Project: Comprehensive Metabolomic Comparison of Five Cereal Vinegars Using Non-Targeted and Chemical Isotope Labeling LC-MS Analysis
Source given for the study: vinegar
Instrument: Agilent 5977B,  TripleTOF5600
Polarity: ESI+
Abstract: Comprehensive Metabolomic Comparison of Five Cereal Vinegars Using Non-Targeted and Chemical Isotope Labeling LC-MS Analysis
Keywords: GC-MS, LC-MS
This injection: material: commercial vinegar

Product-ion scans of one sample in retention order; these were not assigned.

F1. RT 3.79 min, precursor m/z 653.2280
166.0797 | 14% / 167.1199 | 7% / 205.0579 | 8% / 210.1124 | 100% / 225.1123 | 8% / 232.0917 | 13% / 263.1402 | 32% / 264.1358 | 11% / 290.1533 | 12% / 294.0741 | 9% / 324.0370 | 13% / 391.1842 | 7% / 392.2065 | 7% / 463.2438 | 34% / 477.1872 | 8% / 511.1905 | 16% / 635.1959 | 13% / 635.2378 | 36%

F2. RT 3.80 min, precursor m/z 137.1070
53.0421 | 25% / 54.0366 | 6% / 55.0574 | 36% / 68.0511 | 9% / 69.0719 | 15% / 70.0673 | 8% / 77.0401 | 6% / 79.0569 | 3% / 80.0508 | 48% / 81.0587 | 11% / 94.0663 | 14% / 95.0604 | 3% / 96.0818 | 21% / 107.0607 | 4% / 121.0762 | 23% / 122.0846 | 17% / 135.0909 | 15% / 137.1068 | 100%

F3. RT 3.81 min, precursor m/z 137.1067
53.0420 | 16% / 54.0378 | 4% / 55.0574 | 24% / 68.0517 | 7% / 69.0723 | 10% / 70.0682 | 6% / 77.0395 | 4% / 79.0554 | 2% / 80.0511 | 29% / 81.0592 | 8% / 94.0659 | 10% / 95.0616 | 3% / 96.0826 | 16% / 107.0612 | 3% / 121.0765 | 12% / 122.0844 | 13% / 135.0914 | 10% / 137.1071 | 100%

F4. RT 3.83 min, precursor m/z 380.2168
55.0568 | 12% / 70.0684 | 4% / 72.0827 | 99% / 118.0868 | 3% / 119.0475 | 5% / 123.0462 | 3% / 128.1043 | 4% / 136.0757 | 14% / 147.0468 | 3% / 165.0558 | 17% / 171.1494 | 100% / 182.0824 | 14% / 199.1420 | 36% / 225.1272 | 6% / 261.1226 | 3% / 279.1382 | 6% / 281.1449 | 15% / 380.2153 | 17%

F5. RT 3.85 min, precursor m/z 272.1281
87.0448 | 8% / 91.0573 | 4% / 115.0557 | 6% / 128.0609 | 4% / 143.0768 | 7% / 156.0823 | 18% / 158.0923 | 3% / 167.0707 | 6% / 168.0823 | 8% / 183.0705 | 3% / 186.0907 | 100% / 228.1048 | 3% / 272.1288 | 58%

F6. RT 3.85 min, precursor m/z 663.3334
70.0669 | 11% / 217.1351 | 4% / 235.0728 | 6% / 263.1372 | 100% / 271.0528 | 11% / 431.1703 | 3% / 467.1736 | 12% / 619.1881 | 4%

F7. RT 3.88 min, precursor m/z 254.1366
55.0575 | 15% / 73.0299 | 10% / 78.0352 | 12% / 91.0568 | 11% / 104.0509 | 14% / 122.0603 | 95% / 134.0590 | 21% / 140.0672 | 13% / 146.0587 | 42% / 148.0392 | 11% / 150.0910 | 10% / 190.1238 | 10% / 194.0887 | 10% / 196.0736 | 10% / 208.0914 | 10% / 236.0932 | 12% / 236.1293 | 33% / 254.1373 | 100%

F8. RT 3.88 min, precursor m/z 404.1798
124.1101 | 6% / 144.0422 | 10% / 162.0540 | 92% / 169.1316 | 11% / 197.1277 | 100% / 208.0601 | 62% / 360.0948 | 5%

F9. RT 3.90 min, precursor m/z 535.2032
70.0675 | 21% / 116.0723 | 74% / 135.0376 | 15% / 152.0720 | 100% / 241.0766 | 14% / 243.1316 | 15% / 247.1081 | 12% / 281.0704 | 24% / 291.0951 | 18% / 293.0717 | 9% / 295.1246 | 37% / 295.1398 | 11% / 297.9577 | 9% / 303.0683 | 9% / 339.0592 | 35% / 339.0926 | 18% / 420.1349 | 30% / 476.1429 | 37%

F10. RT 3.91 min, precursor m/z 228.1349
70.0672 | 54% / 72.9377 | 33% / 77.0421 | 79% / 98.9766 | 64% / 108.0771 | 40% / 121.0645 | 71% / 126.0460 | 58% / 136.0677 | 82% / 146.0592 | 31% / 146.0728 | 31% / 148.0925 | 31% / 150.1078 | 47% / 164.1228 | 49% / 168.0719 | 100% / 182.0712 | 87% / 192.1110 | 53% / 210.0760 | 56% / 210.1356 | 84%

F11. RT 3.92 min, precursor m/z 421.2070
70.0665 | 17% / 96.0482 | 14% / 116.0707 | 30% / 151.0438 | 26% / 185.0808 | 17% / 193.0902 | 13% / 197.1275 | 30% / 201.1032 | 17% / 217.1080 | 23% / 217.1230 | 18% / 221.1279 | 100% / 228.0632 | 14% / 249.1369 | 19% / 267.1411 | 15% / 278.1382 | 87% / 289.0954 | 16% / 302.1540 | 16% / 403.1844 | 25%

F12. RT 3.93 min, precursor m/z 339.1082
89.0403 | 9% / 117.0334 | 18% / 137.0636 | 3% / 145.0276 | 60% / 149.0630 | 8% / 177.0544 | 100% / 181.0139 | 5% / 192.0766 | 5% / 196.0905 | 3% / 197.1184 | 4% / 209.9951 | 5% / 238.1093 | 4% / 257.0553 | 5% / 275.0446 | 3% / 293.0669 | 5% / 293.1080 | 9% / 298.0580 | 4%

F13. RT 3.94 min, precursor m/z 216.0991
70.0672 | 22% / 72.0797 | 6% / 73.0668 | 6% / 77.0378 | 8% / 79.0528 | 19% / 84.9614 | 4% / 85.0265 | 4% / 112.0748 | 8% / 128.0600 | 5% / 130.9984 | 8% / 143.0687 | 44% / 146.0576 | 14% / 173.0863 | 16% / 185.0877 | 10% / 186.0942 | 23% / 198.0470 | 7% / 198.1119 | 57% / 216.0981 | 100%

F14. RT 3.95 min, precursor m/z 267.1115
81.0704 | 3% / 96.0447 | 33% / 109.0508 | 4% / 128.0466 | 3% / 136.0401 | 6% / 153.0681 | 4% / 195.0840 | 3% / 198.0586 | 8% / 221.1289 | 100% / 239.0824 | 10%

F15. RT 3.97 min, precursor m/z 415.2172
70.0667 | 24% / 86.0980 | 100% / 116.0709 | 49% / 120.0688 | 33% / 147.0766 | 22% / 155.0780 | 22% / 162.0507 | 23% / 169.1313 | 25% / 181.1335 | 21% / 183.0780 | 30% / 186.0875 | 37% / 203.1030 | 40% / 213.1617 | 31% / 233.1454 | 26% / 268.1660 | 58% / 296.1541 | 23% / 397.0905 | 31% / 397.1364 | 62%

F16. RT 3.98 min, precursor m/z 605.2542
136.0751 | 100% / 212.1045 | 35% / 222.0854 | 22% / 223.0589 | 14% / 223.0773 | 16% / 223.1076 | 63% / 240.0956 | 83% / 309.1150 | 98% / 327.1224 | 89% / 327.1404 | 49% / 444.1730 | 55% / 444.1955 | 62% / 462.1948 | 94% / 472.1735 | 88% / 490.1544 | 20% / 490.1794 | 34% / 490.2007 | 54% / 605.2563 | 44%

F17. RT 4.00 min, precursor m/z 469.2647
70.0668 | 13% / 116.0677 | 8% / 130.0847 | 19% / 152.0861 | 3% / 213.1243 | 100% / 229.1560 | 9% / 257.1477 | 5% / 290.1407 | 7% / 292.0145 | 6% / 293.0753 | 7% / 337.1244 | 9%

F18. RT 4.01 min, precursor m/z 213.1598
70.0673 | 10% / 72.9396 | 5% / 81.0523 | 4% / 83.0857 | 5% / 86.0922 | 8% / 98.9780 | 7% / 113.0394 | 4% / 127.0455 | 5% / 129.0632 | 3% / 130.0753 | 3% / 139.0402 | 7% / 140.0493 | 100% / 144.0790 | 3% / 158.0702 | 7% / 167.0596 | 34% / 184.0704 | 8% / 195.0486 | 12% / 195.0594 | 28%

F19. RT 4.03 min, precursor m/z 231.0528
54.9894 | 23% / 56.0539 | 4% / 71.9530 | 10% / 91.0491 | 3% / 91.0602 | 3% / 98.9758 | 100% / 186.0922 | 5%

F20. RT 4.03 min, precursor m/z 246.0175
70.9594 | 12% / 72.9389 | 13% / 86.0978 | 6% / 95.0132 | 100% / 114.9459 | 33% / 121.0604 | 5% / 130.0619 | 7% / 131.9478 | 10% / 132.9512 | 12% / 142.9759 | 9% / 151.0742 | 32% / 165.0568 | 5% / 173.9582 | 13% / 174.0438 | 10% / 174.0545 | 23% / 228.1070 | 6% / 230.0807 | 15% / 231.0508 | 23%

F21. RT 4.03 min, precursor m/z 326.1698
70.0668 | 100% / 72.0833 | 15% / 84.0461 | 27% / 118.0844 | 8% / 126.0493 | 4% / 165.9072 | 7% / 166.0817 | 7% / 181.0959 | 81% / 183.1481 | 9% / 209.0898 | 34% / 211.1403 | 6% / 215.1342 | 5% / 215.1449 | 4% / 229.1547 | 17% / 262.1305 | 5% / 262.1499 | 4% / 308.1527 | 10% / 326.1663 | 10%

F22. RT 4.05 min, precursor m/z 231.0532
54.9874 | 19% / 71.9526 | 11% / 91.0565 | 6% / 98.9760 | 100% / 120.0765 | 4% / 143.0711 | 6% / 144.0586 | 3% / 185.1106 | 7%

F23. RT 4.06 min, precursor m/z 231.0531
54.9879 | 8% / 56.9631 | 3% / 72.0920 | 4% / 77.0374 | 4% / 91.0556 | 18% / 98.9754 | 100% / 103.0563 | 6% / 120.0808 | 11% / 130.0527 | 7% / 143.0694 | 18% / 146.0651 | 19% / 158.0807 | 4% / 158.1074 | 7% / 170.0933 | 4% / 171.0849 | 8% / 185.1129 | 8% / 203.0803 | 6% / 213.0926 | 4%

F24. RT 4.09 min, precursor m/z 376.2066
56.0525 | 5% / 84.0804 | 27% / 85.0252 | 4% / 97.0308 | 6% / 130.0850 | 100% / 137.0593 | 30% / 146.0830 | 13% / 169.1295 | 3% / 173.1319 | 4% / 179.0686 | 8% / 186.1135 | 13% / 201.1186 | 13% / 217.1143 | 4% / 219.1342 | 25% / 231.1302 | 24% / 233.1302 | 5% / 259.1343 | 6% / 358.1365 | 4%

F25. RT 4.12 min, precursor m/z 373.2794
56.0544 | 8% / 69.0728 | 7% / 84.0825 | 84% / 86.0979 | 19% / 129.1021 | 100% / 197.1645 | 28% / 199.1843 | 12% / 214.1946 | 7% / 224.1790 | 7% / 242.1802 | 20% / 245.1759 | 8% / 252.9636 | 14% / 267.0103 | 15% / 268.9984 | 27% / 270.9741 | 8% / 355.2742 | 13% / 357.0690 | 10% / 373.2754 | 53%

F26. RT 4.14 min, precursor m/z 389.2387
72.0815 | 18% / 73.0495 | 13% / 86.0980 | 29% / 128.1050 | 18% / 149.0605 | 10% / 159.0734 | 9% / 173.1269 | 100% / 187.1100 | 7% / 189.1221 | 36% / 201.1236 | 39% / 267.0049 | 14% / 267.9940 | 16% / 268.9675 | 8% / 282.1916 | 8% / 300.1878 | 26% / 356.0648 | 38% / 371.1523 | 17% / 389.2350 | 7%

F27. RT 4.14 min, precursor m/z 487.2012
86.0959 | 100% / 173.1228 | 18% / 213.0905 | 19% / 222.1546 | 20% / 223.0838 | 20% / 229.1146 | 20% / 239.1843 | 31% / 241.0672 | 16% / 247.1236 | 86% / 294.1031 | 17% / 310.0799 | 18% / 313.1000 | 27% / 326.1656 | 48% / 341.1576 | 18% / 354.1471 | 69% / 409.0781 | 27% / 441.1410 | 28% / 469.1320 | 29%

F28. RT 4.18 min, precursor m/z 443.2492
70.0673 | 50% / 72.0822 | 17% / 86.0975 | 18% / 136.0744 | 9% / 137.0756 | 5% / 166.9987 | 4% / 169.1332 | 100% / 183.1132 | 7% / 185.1633 | 16% / 197.1276 | 82% / 213.1582 | 11% / 233.1032 | 6% / 233.1264 | 5% / 247.1272 | 37% / 277.0834 | 5% / 310.1705 | 4% / 310.2037 | 22% / 425.2318 | 6%

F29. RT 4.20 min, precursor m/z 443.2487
70.0676 | 49% / 72.0839 | 16% / 86.0987 | 12% / 116.0721 | 5% / 169.1331 | 94% / 185.1625 | 9% / 197.1278 | 71% / 211.1066 | 5% / 213.1572 | 11% / 233.1149 | 5% / 247.1254 | 30% / 268.1396 | 5% / 282.1826 | 9% / 300.1368 | 6% / 310.1817 | 8% / 310.2130 | 19% / 425.2031 | 5% / 443.2457 | 100%

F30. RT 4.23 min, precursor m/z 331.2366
70.0676 | 3% / 86.0970 | 3% / 96.0446 | 23% / 144.0785 | 5% / 166.1212 | 100% / 168.0661 | 4% / 169.0732 | 28% / 187.1449 | 9% / 188.1450 | 9% / 313.1097 | 5%

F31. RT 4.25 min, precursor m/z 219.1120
55.0559 | 8% / 56.9664 | 6% / 73.0649 | 9% / 84.0778 | 6% / 98.9710 | 7% / 119.0585 | 9% / 131.0611 | 35% / 145.0721 | 30% / 146.0836 | 35% / 147.0833 | 10% / 147.0935 | 28% / 157.0745 | 15% / 158.9923 | 7% / 163.1215 | 12% / 173.1048 | 63% / 177.0861 | 7% / 201.1362 | 6% / 219.1099 | 100%

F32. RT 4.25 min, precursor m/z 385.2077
69.0751 | 11% / 70.0668 | 47% / 72.0836 | 28% / 86.0972 | 44% / 116.0694 | 35% / 130.0752 | 15% / 169.1309 | 52% / 173.0908 | 100% / 185.1615 | 35% / 197.1244 | 24% / 197.1363 | 15% / 209.1065 | 11% / 213.1610 | 15% / 224.0941 | 11% / 227.1067 | 23% / 270.1818 | 27% / 272.1593 | 38% / 367.1572 | 23%

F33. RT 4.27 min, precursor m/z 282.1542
53.0446 | 4% / 55.0565 | 30% / 57.0361 | 8% / 61.0305 | 12% / 69.0348 | 6% / 73.0302 | 21% / 73.0667 | 100% / 77.0398 | 4% / 85.0303 | 31% / 97.0292 | 10% / 115.0402 | 14% / 115.0751 | 10% / 127.0377 | 9% / 133.0848 | 49% / 157.0495 | 9% / 175.0596 | 16% / 206.0749 | 4% / 237.0904 | 4%

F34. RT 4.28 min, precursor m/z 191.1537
80.0497 | 3% / 108.0716 | 7% / 109.0750 | 7% / 121.0753 | 10% / 133.0745 | 4% / 134.0821 | 4% / 135.0899 | 7% / 137.1045 | 3% / 147.0910 | 6% / 148.0993 | 5% / 149.1056 | 66% / 150.1136 | 18% / 161.1051 | 8% / 163.1209 | 7% / 175.1223 | 4% / 176.1293 | 4% / 189.1370 | 3% / 191.1517 | 100%

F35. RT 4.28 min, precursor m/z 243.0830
56.0529 | 13% / 57.0372 | 4% / 69.0711 | 22% / 77.0368 | 4% / 84.0457 | 100% / 86.0978 | 88% / 91.0576 | 4% / 106.0700 | 3% / 129.0648 | 42% / 137.0405 | 5% / 156.0847 | 4% / 168.0812 | 8% / 169.1247 | 13% / 185.0732 | 6% / 197.1243 | 69% / 199.1158 | 5% / 225.1226 | 3% / 225.1291 | 7%

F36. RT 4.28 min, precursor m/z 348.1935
55.0572 | 14% / 56.0555 | 4% / 72.0824 | 96% / 133.0312 | 12% / 146.0592 | 5% / 148.0989 | 5% / 150.0577 | 25% / 171.1472 | 100% / 173.1250 | 18% / 199.1401 | 20% / 211.1521 | 7% / 229.1610 | 4% / 249.1250 | 17% / 284.1129 | 6% / 302.1317 | 7% / 302.1639 | 4% / 330.1300 | 4% / 348.1920 | 7%

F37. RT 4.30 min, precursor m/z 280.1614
74.0269 | 16% / 95.0599 | 12% / 121.0300 | 28% / 134.0942 | 10% / 149.0221 | 100% / 150.0251 | 77% / 152.1028 | 13% / 162.0925 | 11% / 172.0758 | 9% / 178.0809 | 11% / 180.0955 | 15% / 188.0726 | 9% / 190.0791 | 9% / 205.1375 | 13% / 216.1289 | 17% / 218.1218 | 10% / 234.1134 | 10% / 280.1635 | 60%

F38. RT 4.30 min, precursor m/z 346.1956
55.0567 | 8% / 56.0554 | 9% / 72.0818 | 100% / 112.0743 | 14% / 114.0897 | 28% / 142.0843 | 14% / 144.0997 | 25% / 164.0880 | 8% / 168.0862 | 9% / 187.1016 | 19% / 189.1114 | 10% / 198.0480 | 13% / 205.1153 | 30% / 239.1178 | 9% / 254.1089 | 10% / 282.1324 | 10% / 288.0754 | 10% / 300.1232 | 8%

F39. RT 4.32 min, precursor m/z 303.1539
72.0832 | 3% / 86.0974 | 17% / 87.1021 | 9% / 94.0423 | 10% / 99.0434 | 3% / 122.0365 | 13% / 137.0584 | 100% / 140.0665 | 4% / 152.0618 | 8% / 153.0706 | 5% / 169.0661 | 4% / 181.0636 | 6% / 182.0838 | 4% / 199.1781 | 4% / 200.1826 | 13% / 213.0892 | 4% / 241.0833 | 4% / 303.1513 | 5%

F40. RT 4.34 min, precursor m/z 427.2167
69.0711 | 13% / 70.0673 | 57% / 84.0434 | 20% / 86.0979 | 97% / 137.0645 | 5% / 154.0818 | 5% / 181.0966 | 100% / 183.1470 | 5% / 201.1255 | 10% / 209.0908 | 50% / 213.1175 | 10% / 219.1323 | 41% / 225.0774 | 9% / 265.1051 | 8% / 294.1815 | 17% / 365.1371 | 9% / 409.1552 | 13% / 409.2135 | 13%

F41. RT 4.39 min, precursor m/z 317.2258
55.0567 | 15% / 56.0588 | 6% / 72.0829 | 100% / 73.0862 | 36% / 171.1497 | 37% / 172.1513 | 70% / 174.1284 | 7% / 199.1440 | 11% / 200.1489 | 21% / 217.1527 | 7% / 218.1619 | 14% / 257.0915 | 4%

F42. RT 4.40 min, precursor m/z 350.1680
122.0956 | 8% / 143.0648 | 4% / 146.0567 | 10% / 160.0766 | 4% / 160.0863 | 7% / 163.0591 | 4% / 180.0623 | 33% / 192.0993 | 4% / 219.0783 | 3% / 232.0916 | 3% / 233.1244 | 10% / 237.0934 | 3% / 253.1365 | 7% / 253.1540 | 3% / 258.0722 | 4% / 278.0926 | 5% / 279.1306 | 81% / 350.1660 | 100%

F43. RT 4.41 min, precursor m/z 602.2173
110.0694 | 16% / 171.1524 | 7% / 197.0511 | 5% / 225.0455 | 12% / 243.0561 | 7% / 245.1866 | 9% / 305.0890 | 5% / 338.2276 | 9% / 352.1245 | 26% / 352.1456 | 5% / 372.1591 | 4% / 380.1177 | 38% / 392.1144 | 5% / 437.1365 | 17% / 437.1560 | 5% / 512.1866 | 5% / 584.2076 | 17% / 602.2101 | 100%

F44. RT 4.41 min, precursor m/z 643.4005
72.0849 | 24% / 86.0916 | 13% / 116.0707 | 51% / 140.0708 | 15% / 171.1475 | 73% / 185.1650 | 56% / 199.1467 | 100% / 213.1587 | 23% / 239.1341 | 46% / 245.1780 | 13% / 301.1651 | 14% / 316.2219 | 67% / 316.2417 | 14% / 328.1795 | 25% / 328.2046 | 15% / 328.2198 | 40% / 625.2893 | 20% / 626.2443 | 15%

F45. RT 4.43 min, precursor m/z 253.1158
55.0583 | 10% / 65.0443 | 14% / 94.0639 | 10% / 95.0567 | 24% / 98.0192 | 10% / 106.0688 | 7% / 108.0444 | 18% / 120.0754 | 8% / 122.0558 | 15% / 122.0957 | 35% / 123.0551 | 8% / 156.0697 | 18% / 164.0907 | 14% / 164.1296 | 23% / 181.0727 | 24% / 207.1519 | 25% / 235.0704 | 16% / 253.1126 | 100%

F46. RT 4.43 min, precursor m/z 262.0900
128.0534 | 6% / 137.0065 | 5% / 148.0225 | 10% / 148.0709 | 4% / 149.0266 | 5% / 177.0246 | 14% / 178.0407 | 10% / 186.0997 | 5% / 190.0290 | 6% / 190.0693 | 5% / 205.0133 | 9% / 216.1037 | 4% / 218.0624 | 6% / 219.0697 | 36% / 229.0712 | 4% / 246.0869 | 5% / 247.0616 | 100% / 262.0866 | 87%

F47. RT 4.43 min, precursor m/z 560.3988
72.0802 | 15% / 86.0950 | 6% / 86.0998 | 5% / 116.0671 | 5% / 144.0975 | 3% / 146.0608 | 3% / 171.1475 | 75% / 199.1443 | 100% / 199.1785 | 5% / 217.1561 | 22% / 245.1878 | 26% / 247.1008 | 6% / 261.0955 | 7% / 316.2206 | 73% / 330.1467 | 5% / 542.2171 | 5%

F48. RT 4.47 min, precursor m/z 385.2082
70.0667 | 58% / 72.0824 | 19% / 84.0457 | 5% / 86.0960 | 7% / 175.1089 | 20% / 183.1140 | 14% / 183.1493 | 100% / 185.1633 | 8% / 211.1089 | 4% / 211.1446 | 58% / 213.1620 | 8% / 288.1815 | 4% / 310.2060 | 9% / 331.1802 | 3% / 367.1996 | 4%

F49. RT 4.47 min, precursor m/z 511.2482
84.0490 | 22% / 101.0704 | 48% / 129.0643 | 30% / 144.1011 | 91% / 156.0777 | 30% / 181.0945 | 24% / 194.0896 | 20% / 195.0749 | 22% / 222.0892 | 33% / 223.0724 | 32% / 239.1216 | 25% / 240.0978 | 100% / 247.1067 | 70% / 255.1352 | 30% / 257.1228 | 47% / 368.1542 | 66% / 368.1783 | 24% / 477.2017 | 23%

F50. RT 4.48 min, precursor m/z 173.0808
55.0191 | 100% / 55.0600 | 54% / 70.0549 | 9% / 73.0255 | 35% / 73.0322 | 13% / 76.0233 | 68% / 81.0707 | 19% / 90.9025 | 59% / 101.0201 | 21%

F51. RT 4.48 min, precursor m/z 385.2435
70.0672 | 49% / 72.0823 | 11% / 86.0974 | 12% / 175.1062 | 9% / 180.0723 | 4% / 183.1472 | 100% / 185.1589 | 8% / 211.1413 | 54% / 213.1541 | 4% / 282.1766 | 3% / 288.1885 | 4% / 310.1706 | 4% / 310.2093 | 8%

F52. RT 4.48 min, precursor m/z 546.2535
128.0614 | 7% / 129.0659 | 8% / 130.0624 | 8% / 144.0749 | 4% / 146.0609 | 9% / 156.0809 | 56% / 170.0580 | 7% / 174.0922 | 16% / 175.0588 | 5% / 184.0778 | 4% / 188.0756 | 14% / 201.1012 | 7% / 202.0795 | 7% / 212.0638 | 5% / 229.0914 | 14% / 229.1047 | 6% / 230.0831 | 35% / 247.1047 | 100%

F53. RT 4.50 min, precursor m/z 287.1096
55.0578 | 20% / 70.0674 | 10% / 71.0512 | 18% / 71.0671 | 5% / 72.0825 | 100% / 86.0982 | 10% / 99.0444 | 56% / 116.0677 | 11% / 117.0810 | 5% / 152.1096 | 12% / 155.0540 | 5% / 170.1143 | 43% / 198.1034 | 4% / 198.1156 | 5% / 213.1100 | 11% / 241.1176 | 9% / 241.1384 | 6% / 287.1126 | 93%

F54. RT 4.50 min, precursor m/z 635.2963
225.1164 | 3% / 247.1031 | 9% / 322.1353 | 100% / 335.0903 | 4% / 336.1522 | 80% / 617.1980 | 8%

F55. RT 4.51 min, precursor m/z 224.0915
74.0615 | 5% / 116.0541 | 5% / 117.0601 | 5% / 118.0600 | 5% / 123.0434 | 5% / 132.0872 | 5% / 137.0441 | 35% / 150.0516 | 15% / 162.0526 | 41% / 163.0557 | 4% / 163.0643 | 7% / 163.9697 | 9% / 178.0850 | 100% / 190.9967 | 6% / 191.9991 | 26% / 196.0901 | 6% / 206.0791 | 37% / 208.0325 | 39%

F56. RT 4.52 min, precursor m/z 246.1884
53.0413 | 41% / 69.0722 | 24% / 81.0353 | 100% / 82.0388 | 95% / 86.0979 | 86% / 87.0991 | 72% / 91.0532 | 19% / 92.0592 | 19% / 130.0639 | 37% / 135.0979 | 33% / 156.0291 | 25% / 175.0533 | 43% / 189.0675 | 34% / 189.0832 | 31% / 204.0841 | 23% / 228.0940 | 43% / 228.1141 | 37% / 230.0805 | 55%

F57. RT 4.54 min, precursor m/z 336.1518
112.0371 | 2% / 136.0626 | 5% / 137.0612 | 3% / 147.0764 | 2% / 167.0772 | 2% / 189.0949 | 4% / 219.1049 | 16% / 232.0274 | 2% / 246.1061 | 2% / 247.1056 | 15% / 265.1119 | 8% / 265.1346 | 3% / 282.1549 | 2% / 290.0969 | 2% / 318.1160 | 2% / 318.1966 | 2% / 321.0957 | 2% / 336.1475 | 100%

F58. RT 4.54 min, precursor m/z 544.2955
70.0682 | 10% / 86.0971 | 4% / 148.0551 | 3% / 169.1335 | 33% / 185.1634 | 4% / 197.1287 | 47% / 201.1177 | 6% / 235.0805 | 4% / 235.0931 | 12% / 310.2051 | 11% / 310.2192 | 13% / 315.1590 | 3% / 348.1746 | 17% / 397.2563 | 3% / 526.1953 | 3% / 526.2535 | 3% / 526.2729 | 3% / 544.2930 | 100%

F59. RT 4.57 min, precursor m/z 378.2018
70.0669 | 37% / 72.0836 | 11% / 136.0770 | 52% / 151.1247 | 7% / 169.1346 | 12% / 203.1207 | 20% / 210.0750 | 9% / 215.1402 | 28% / 233.1330 | 88% / 248.1723 | 14% / 261.1224 | 32% / 281.1462 | 30% / 307.0981 | 10% / 314.1952 | 18% / 318.1674 | 26% / 318.1928 | 16% / 360.1277 | 8% / 378.1990 | 100%

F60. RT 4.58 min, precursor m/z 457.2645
70.0677 | 29% / 72.0825 | 6% / 86.0943 | 9% / 148.0571 | 6% / 169.1333 | 60% / 187.1023 | 4% / 197.1279 | 48% / 213.1651 | 7% / 222.1168 | 5% / 245.0861 | 5% / 261.1451 | 40% / 267.1293 | 5% / 268.1335 | 19% / 307.1235 | 5% / 310.2035 | 12% / 310.2265 | 4% / 439.2616 | 15% / 457.2612 | 100%

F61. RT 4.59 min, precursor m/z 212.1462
77.0363 | 2% / 80.9418 | 7% / 86.0982 | 13% / 109.0768 | 6% / 111.0938 | 11% / 112.0918 | 23% / 124.0969 | 12% / 136.0920 | 21% / 138.0601 | 13% / 144.1129 | 6% / 148.0917 | 10% / 148.9051 | 10% / 149.1075 | 7% / 150.1113 | 23% / 152.1210 | 32% / 166.0991 | 7% / 194.1468 | 11% / 212.1478 | 100%

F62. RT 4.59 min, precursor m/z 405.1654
70.0689 | 7% / 84.0436 | 3% / 170.0556 | 10% / 174.0792 | 7% / 177.0712 | 3% / 181.0719 | 5% / 195.0898 | 66% / 197.1264 | 7% / 199.1099 | 5% / 201.0712 | 4% / 217.1008 | 6% / 225.0966 | 8% / 237.0209 | 4% / 255.1087 | 39% / 273.1174 | 45% / 314.9988 | 4% / 387.1353 | 15% / 405.1635 | 100%

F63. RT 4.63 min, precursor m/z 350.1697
96.0462 | 7% / 136.0388 | 13% / 167.0777 | 6% / 170.1184 | 9% / 176.0936 | 4% / 193.0447 | 5% / 203.0855 | 3% / 203.1119 | 3% / 207.1135 | 100% / 212.0768 | 7% / 235.0984 | 4% / 235.1114 | 3% / 253.1581 | 7% / 255.1270 | 13% / 255.1399 | 10% / 332.1170 | 8% / 350.1706 | 43%

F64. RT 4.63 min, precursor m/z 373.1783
72.0831 | 42% / 73.0494 | 24% / 84.0460 | 67% / 86.0983 | 100% / 130.0509 | 28% / 148.0601 | 60% / 149.0628 | 56% / 157.1340 | 34% / 185.1271 | 47% / 189.1186 | 28% / 197.1309 | 53% / 198.1295 | 55% / 226.1247 | 27% / 250.9805 | 29% / 263.0680 | 43% / 268.9961 | 77% / 283.0444 | 33% / 355.1154 | 34%

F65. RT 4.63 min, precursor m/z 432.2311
72.0847 | 7% / 86.0976 | 16% / 130.0853 | 6% / 144.0983 | 100% / 148.0610 | 13% / 149.0680 | 6% / 185.1597 | 10% / 190.0948 | 8% / 213.1632 | 11% / 225.1373 | 8% / 243.1385 | 12% / 252.1646 | 7% / 257.1870 | 39% / 261.1423 | 6% / 261.1522 | 8% / 285.1829 | 10% / 414.2065 | 7% / 432.2295 | 12%

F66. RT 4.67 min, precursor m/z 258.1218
91.0558 | 7% / 118.0636 | 7% / 132.0706 | 7% / 146.0676 | 7% / 160.0788 | 6% / 168.0722 | 9% / 170.0875 | 7% / 171.0739 | 8% / 174.0623 | 6% / 184.0749 | 6% / 186.0963 | 31% / 196.0608 | 7% / 214.0813 | 8% / 214.0953 | 18% / 215.1052 | 75% / 226.0903 | 9% / 242.0873 | 12% / 243.0973 | 100%

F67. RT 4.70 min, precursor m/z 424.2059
86.0975 | 95% / 136.0749 | 36% / 164.0689 | 32% / 165.0527 | 41% / 178.0888 | 37% / 182.0817 | 50% / 183.1427 | 19% / 197.1295 | 18% / 214.1264 | 17% / 215.1399 | 100% / 243.1326 | 71% / 247.1050 | 51% / 293.1109 | 51% / 311.1173 | 18% / 311.1779 | 27% / 406.1484 | 29% / 406.1940 | 26% / 424.2122 | 94%

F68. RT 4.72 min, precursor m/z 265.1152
55.0604 | 25% / 56.9690 | 50% / 70.0708 | 83% / 78.0442 | 58% / 81.0332 | 15% / 117.0544 | 71% / 120.0778 | 54% / 120.0849 | 90% / 121.0776 | 27% / 122.0911 | 73% / 149.0127 | 81% / 164.9606 | 85% / 205.0773 | 95% / 205.0924 | 24% / 219.1558 | 73% / 229.1311 | 100%

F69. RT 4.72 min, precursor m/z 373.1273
73.0474 | 18% / 86.0982 | 15% / 121.9912 | 16% / 130.9997 | 13% / 227.1780 | 15% / 250.9723 | 22% / 252.9566 | 14% / 253.0825 | 27% / 263.0696 | 95% / 266.9895 | 15% / 267.9958 | 14% / 269.0007 | 34% / 272.0749 | 23% / 281.0854 | 42% / 295.0535 | 18% / 307.0889 | 16% / 355.1198 | 100% / 357.0665 | 20%

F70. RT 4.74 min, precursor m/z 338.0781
70.0667 | 6% / 72.0856 | 9% / 72.9400 | 5% / 136.0769 | 8% / 137.9638 | 6% / 139.9809 | 21% / 155.9727 | 9% / 165.0570 | 5% / 179.0823 | 8% / 179.1174 | 46% / 182.0804 | 16% / 207.1091 | 18% / 239.9787 | 7% / 251.0424 | 39% / 265.0224 | 6% / 279.0470 | 34% / 297.0507 | 100% / 320.1745 | 8%

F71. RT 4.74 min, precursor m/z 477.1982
105.0715 | 11% / 116.0714 | 100% / 130.0838 | 25% / 136.0777 | 69% / 143.0706 | 10% / 161.0681 | 10% / 166.1215 | 31% / 204.0734 | 12% / 240.0946 | 17% / 265.1281 | 31% / 279.1397 | 27% / 280.1261 | 18% / 316.1723 | 10% / 328.9641 | 20% / 334.1317 | 30% / 334.1640 | 15% / 351.0612 | 15% / 477.1931 | 92%

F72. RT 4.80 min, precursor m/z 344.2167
70.0668 | 100% / 72.0823 | 41% / 86.1024 | 21% / 116.0728 | 45% / 148.1010 | 18% / 153.0694 | 22% / 156.1026 | 11% / 158.0904 | 20% / 169.1338 | 39% / 181.1364 | 13% / 185.0966 | 33% / 201.1156 | 33% / 201.1266 | 18% / 225.1214 | 12% / 227.1475 | 18% / 242.0795 | 12% / 326.1497 | 14% / 327.0842 | 14%

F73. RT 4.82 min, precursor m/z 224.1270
65.0390 | 8% / 69.0722 | 22% / 73.0479 | 10% / 80.0489 | 8% / 110.0602 | 99% / 120.0827 | 14% / 121.0580 | 8% / 134.0209 | 8% / 150.1007 | 8% / 163.9667 | 20% / 178.0869 | 8% / 178.1185 | 15% / 190.0154 | 15% / 191.9974 | 100% / 206.0708 | 14% / 208.0265 | 86% / 210.0104 | 12% / 224.1239 | 58%

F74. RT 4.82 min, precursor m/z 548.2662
74.0260 | 7% / 84.0436 | 9% / 86.0938 | 13% / 128.0592 | 7% / 128.1015 | 15% / 144.0806 | 88% / 145.0828 | 7% / 159.0765 | 7% / 177.0844 | 58% / 182.1379 | 10% / 217.0931 | 100% / 218.1028 | 26% / 257.1551 | 28% / 302.1295 | 10% / 314.1440 | 10% / 314.1740 | 27% / 332.1835 | 10% / 548.2632 | 47%
